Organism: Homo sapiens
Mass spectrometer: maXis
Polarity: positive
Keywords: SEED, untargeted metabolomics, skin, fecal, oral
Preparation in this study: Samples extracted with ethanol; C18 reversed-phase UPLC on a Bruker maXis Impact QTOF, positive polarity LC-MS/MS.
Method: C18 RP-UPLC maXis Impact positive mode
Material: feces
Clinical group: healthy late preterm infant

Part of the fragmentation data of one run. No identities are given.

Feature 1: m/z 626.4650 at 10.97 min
117.093 | 4; 175.134 | 4; 478.995 | 4; 541.013 | 11; 559.018 | 4; 622.031 | 3; 623.036 | 100; 624.036 | 30

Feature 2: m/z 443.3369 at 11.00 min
117.961 | 4; 121.102 | 3; 259.033 | 4; 315.097 | 4; 389.175 | 7; 441.318 | 3; 443.337 | 100

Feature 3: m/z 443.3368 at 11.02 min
177.032 | 3; 179.069 | 6; 259.034 | 5; 315.101 | 6; 333.111 | 3; 389.171 | 11; 441.321 | 6; 443.336 | 100

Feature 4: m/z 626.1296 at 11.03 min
540.007 | 4; 541.012 | 9; 559.023 | 4; 622.030 | 11; 623.034 | 100; 624.037 | 20

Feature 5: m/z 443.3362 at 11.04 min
109.104 | 3; 179.071 | 9; 259.033 | 3; 371.164 | 4; 389.171 | 14; 441.321 | 3; 443.336 | 100

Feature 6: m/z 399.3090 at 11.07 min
115.964 | 4; 116.110 | 3; 117.962 | 4; 133.975 | 5; 396.423 | 27; 397.298 | 3; 397.428 | 14; 399.309 | 100

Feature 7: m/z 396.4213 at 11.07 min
109.109 | 5; 396.422 | 100

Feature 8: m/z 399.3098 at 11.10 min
115.964 | 4; 133.976 | 3; 145.107 | 3; 247.933 | 3; 396.421 | 14; 397.296 | 4; 397.423 | 8; 399.311 | 100

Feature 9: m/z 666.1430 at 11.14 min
117.091 | 57; 157.105 | 35; 175.135 | 52; 331.211 | 40; 389.252 | 66; 409.266 | 50; 438.289 | 55; 438.788 | 33; 447.294 | 91; 467.307 | 50; 496.334 | 34; 505.337 | 86; 563.379 | 71; 621.421 | 100

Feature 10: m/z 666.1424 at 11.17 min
117.092 | 84; 175.135 | 49; 186.124 | 51; 380.246 | 59; 389.253 | 100; 409.267 | 70; 409.775 | 48; 438.290 | 96; 447.292 | 81; 467.314 | 99; 467.813 | 48; 505.337 | 98; 563.382 | 76; 621.423 | 77

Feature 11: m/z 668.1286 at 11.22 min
117.091 | 9; 175.070 | 8; 175.135 | 8; 249.064 | 8; 389.255 | 14; 409.269 | 12; 438.290 | 9; 447.295 | 16; 467.307 | 11; 496.331 | 9; 505.335 | 16; 563.381 | 13; 621.423 | 15; 668.128 | 100

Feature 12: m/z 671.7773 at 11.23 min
174.072 | 35; 209.031 | 17; 232.115 | 24; 261.136 | 15; 307.103 | 16; 365.145 | 19; 481.232 | 15; 563.378 | 17; 597.318 | 20; 621.422 | 25; 668.130 | 100; 668.463 | 93; 668.794 | 47; 669.133 | 14

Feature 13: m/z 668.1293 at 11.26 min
117.092 | 8; 175.135 | 7; 232.116 | 7; 249.064 | 6; 380.249 | 9; 389.252 | 13; 409.271 | 9; 438.292 | 8; 447.292 | 13; 467.313 | 9; 505.338 | 17; 563.379 | 13; 621.421 | 17; 668.129 | 100

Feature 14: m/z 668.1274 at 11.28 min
117.092 | 11; 175.132 | 5; 351.228 | 6; 380.248 | 10; 389.252 | 8; 409.272 | 13; 438.293 | 12; 438.792 | 5; 447.294 | 16; 467.311 | 9; 505.338 | 10; 563.379 | 11; 621.424 | 10; 668.129 | 100

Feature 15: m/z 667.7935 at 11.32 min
117.091 | 6; 203.093 | 4; 232.114 | 4; 380.249 | 5; 389.253 | 7; 409.269 | 6; 438.290 | 6; 447.295 | 9; 467.313 | 6; 496.335 | 7; 505.338 | 8; 563.377 | 8; 621.419 | 7; 667.795 | 100

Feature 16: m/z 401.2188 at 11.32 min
115.965 | 7; 147.119 | 7; 191.146 | 7; 248.070 | 15; 250.073 | 5; 264.101 | 18; 266.097 | 6; 271.108 | 8; 344.665 | 8; 352.681 | 44; 353.183 | 29; 353.681 | 17; 354.178 | 7; 399.309 | 100

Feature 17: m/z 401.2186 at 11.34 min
115.966 | 8; 116.972 | 4; 133.974 | 5; 163.075 | 4; 191.143 | 4; 248.072 | 7; 250.062 | 7; 264.104 | 9; 344.658 | 6; 352.681 | 30; 353.188 | 10; 353.675 | 5; 354.188 | 5; 399.310 | 100

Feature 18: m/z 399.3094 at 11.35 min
115.965 | 7; 117.959 | 4; 147.117 | 4; 161.134 | 4; 191.144 | 3; 248.074 | 7; 264.102 | 4; 324.651 | 5; 352.681 | 10; 353.183 | 6; 353.674 | 7; 399.309 | 100

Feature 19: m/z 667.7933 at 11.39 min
117.093 | 5; 175.134 | 5; 389.251 | 6; 390.253 | 3; 409.271 | 5; 438.293 | 9; 447.297 | 11; 467.310 | 3; 496.342 | 4; 505.341 | 5; 525.354 | 3; 563.381 | 8; 621.423 | 9; 667.795 | 100

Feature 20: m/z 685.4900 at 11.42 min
175.133 | 47; 233.178 | 45; 380.246 | 61; 389.253 | 75; 409.272 | 38; 409.774 | 41; 438.292 | 70; 447.296 | 100; 467.316 | 58; 496.329 | 38; 505.337 | 66; 563.380 | 75; 621.419 | 83; 679.459 | 77

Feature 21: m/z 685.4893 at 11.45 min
117.092 | 54; 186.124 | 47; 380.248 | 47; 389.255 | 56; 409.267 | 55; 438.288 | 61; 447.296 | 100; 467.308 | 58; 467.815 | 43; 496.330 | 50; 505.331 | 51; 525.356 | 45; 563.377 | 59; 679.464 | 74

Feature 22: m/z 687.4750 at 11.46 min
117.091 | 11; 186.124 | 8; 380.245 | 10; 389.253 | 14; 409.269 | 11; 438.289 | 13; 447.294 | 14; 467.311 | 9; 467.815 | 8; 505.334 | 12; 563.381 | 11; 621.425 | 12; 679.462 | 15; 687.476 | 100

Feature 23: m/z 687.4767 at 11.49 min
117.092 | 9; 380.248 | 10; 389.254 | 8; 409.268 | 9; 438.291 | 12; 447.295 | 15; 467.310 | 11; 467.810 | 8; 496.332 | 8; 505.335 | 8; 563.379 | 12; 621.419 | 11; 679.461 | 12; 687.476 | 100

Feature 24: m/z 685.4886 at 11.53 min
117.092 | 69; 186.126 | 57; 380.248 | 67; 389.253 | 97; 409.269 | 60; 438.289 | 79; 447.293 | 98; 467.313 | 94; 496.332 | 61; 505.337 | 85; 525.358 | 56; 563.380 | 84; 621.421 | 79; 679.464 | 100

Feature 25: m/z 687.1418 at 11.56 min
117.091 | 8; 233.172 | 4; 380.246 | 7; 389.254 | 5; 409.270 | 8; 438.284 | 5; 447.295 | 9; 467.307 | 6; 496.332 | 5; 505.337 | 7; 563.380 | 7; 621.420 | 7; 679.460 | 10; 687.142 | 100

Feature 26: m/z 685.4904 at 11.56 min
117.093 | 64; 175.133 | 58; 380.247 | 64; 389.252 | 96; 409.267 | 77; 438.290 | 90; 447.295 | 80; 467.312 | 100; 496.331 | 64; 505.340 | 75; 525.353 | 58; 563.378 | 68; 621.422 | 86; 679.461 | 96

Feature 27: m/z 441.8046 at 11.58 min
97.031 | 96; 133.972 | 74; 179.068 | 74; 264.272 | 100; 333.109 | 89

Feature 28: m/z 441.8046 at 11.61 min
115.964 | 100; 116.972 | 35; 133.972 | 38; 315.098 | 35; 389.169 | 44

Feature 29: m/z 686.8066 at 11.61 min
117.092 | 8; 175.133 | 6; 232.115 | 5; 380.247 | 4; 389.251 | 9; 438.290 | 9; 447.295 | 10; 467.309 | 8; 467.815 | 5; 505.335 | 8; 563.382 | 5; 621.419 | 8; 679.465 | 10; 686.807 | 100

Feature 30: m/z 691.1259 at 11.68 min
174.073 | 13; 203.093 | 9; 232.114 | 10; 249.060 | 10; 290.157 | 7; 307.106 | 8; 447.290 | 8; 481.234 | 7; 679.461 | 11; 687.139 | 14; 687.477 | 100; 687.808 | 71; 688.146 | 48; 688.473 | 7

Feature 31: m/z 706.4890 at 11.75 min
117.091 | 5; 186.125 | 4; 365.141 | 16; 409.772 | 5; 438.286 | 6; 447.295 | 7; 467.310 | 6; 496.331 | 5; 505.340 | 4; 525.349 | 4; 563.377 | 4; 621.427 | 5; 679.461 | 6; 706.489 | 100

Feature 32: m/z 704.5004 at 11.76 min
117.091 | 30; 175.133 | 29; 186.124 | 35; 365.138 | 100; 389.251 | 34; 409.269 | 32; 438.286 | 43; 447.298 | 29; 467.315 | 40; 505.334 | 32; 554.377 | 32; 563.374 | 30; 621.419 | 30; 679.459 | 36

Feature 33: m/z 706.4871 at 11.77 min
175.134 | 5; 365.137 | 15; 380.249 | 6; 389.254 | 5; 409.267 | 5; 447.296 | 8; 467.309 | 7; 496.333 | 7; 505.336 | 6; 525.350 | 5; 563.377 | 6; 621.423 | 5; 679.461 | 7; 706.488 | 100

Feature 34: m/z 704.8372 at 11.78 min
175.134 | 36; 186.124 | 47; 365.137 | 100; 380.245 | 43; 389.254 | 47; 409.270 | 55; 438.287 | 50; 447.295 | 86; 467.314 | 55; 496.332 | 48; 505.338 | 59; 563.374 | 53; 621.423 | 39; 679.459 | 60

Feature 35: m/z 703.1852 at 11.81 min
117.092 | 59; 365.136 | 60; 380.249 | 60; 389.253 | 69; 409.268 | 100; 438.291 | 73; 447.294 | 89; 467.313 | 85; 467.815 | 66; 496.333 | 53; 505.338 | 83; 525.355 | 58; 621.419 | 79; 679.459 | 65

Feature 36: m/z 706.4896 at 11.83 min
313.201 | 4; 365.139 | 7; 380.246 | 4; 389.250 | 5; 409.269 | 5; 438.288 | 6; 447.294 | 5; 467.310 | 6; 496.332 | 5; 505.337 | 4; 563.378 | 5; 621.422 | 4; 679.461 | 6; 706.488 | 100

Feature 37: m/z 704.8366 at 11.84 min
175.134 | 49; 365.136 | 68; 389.249 | 47; 409.267 | 71; 438.288 | 72; 438.793 | 47; 447.294 | 84; 467.311 | 100; 496.331 | 45; 505.335 | 70; 525.351 | 46; 563.372 | 49; 621.419 | 70; 679.459 | 75

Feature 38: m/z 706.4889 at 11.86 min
117.092 | 5; 365.138 | 5; 380.248 | 4; 389.250 | 4; 409.268 | 6; 438.291 | 7; 447.293 | 5; 467.309 | 6; 496.331 | 4; 505.337 | 6; 563.380 | 4; 621.421 | 5; 679.462 | 6; 706.489 | 100

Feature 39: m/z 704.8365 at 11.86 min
175.134 | 61; 365.136 | 77; 380.247 | 79; 389.251 | 83; 409.267 | 96; 438.290 | 100; 447.293 | 84; 467.309 | 92; 496.330 | 83; 505.338 | 81; 525.359 | 60; 563.377 | 64; 621.418 | 62; 679.461 | 95

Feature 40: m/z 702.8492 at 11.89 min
117.092 | 59; 175.134 | 61; 380.246 | 73; 389.252 | 82; 409.268 | 83; 438.291 | 93; 438.791 | 58; 447.294 | 100; 467.310 | 74; 496.333 | 67; 505.336 | 74; 525.353 | 80; 563.383 | 70; 679.463 | 96

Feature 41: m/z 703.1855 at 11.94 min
117.091 | 64; 175.134 | 81; 380.247 | 81; 389.253 | 99; 409.271 | 82; 438.291 | 100; 447.296 | 98; 467.309 | 89; 496.336 | 78; 505.336 | 85; 525.354 | 64; 563.377 | 69; 621.421 | 92; 679.462 | 75

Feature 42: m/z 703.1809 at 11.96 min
117.092 | 52; 380.246 | 56; 389.251 | 55; 409.270 | 98; 409.769 | 53; 438.289 | 85; 447.294 | 67; 467.309 | 100; 467.812 | 57; 496.331 | 82; 505.333 | 74; 525.354 | 80; 621.420 | 61; 679.463 | 68

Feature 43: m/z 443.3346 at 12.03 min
177.028 | 3; 179.069 | 5; 259.037 | 8; 315.095 | 6; 333.105 | 5; 389.168 | 9; 441.317 | 3; 443.333 | 100

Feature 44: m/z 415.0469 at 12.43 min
105.034 | 35; 149.060 | 100; 150.067 | 5; 150.984 | 7; 168.994 | 4; 177.003 | 5; 195.010 | 7; 212.985 | 11; 220.990 | 6; 239.000 | 20; 265.015 | 4; 266.994 | 4; 283.025 | 18; 284.031 | 5

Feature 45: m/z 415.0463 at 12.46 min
105.034 | 37; 106.036 | 5; 149.060 | 100; 150.062 | 18; 150.983 | 13; 168.995 | 7; 194.977 | 5; 195.010 | 5; 210.922 | 4; 212.987 | 14; 230.996 | 5; 239.000 | 22; 265.020 | 5; 283.025 | 28
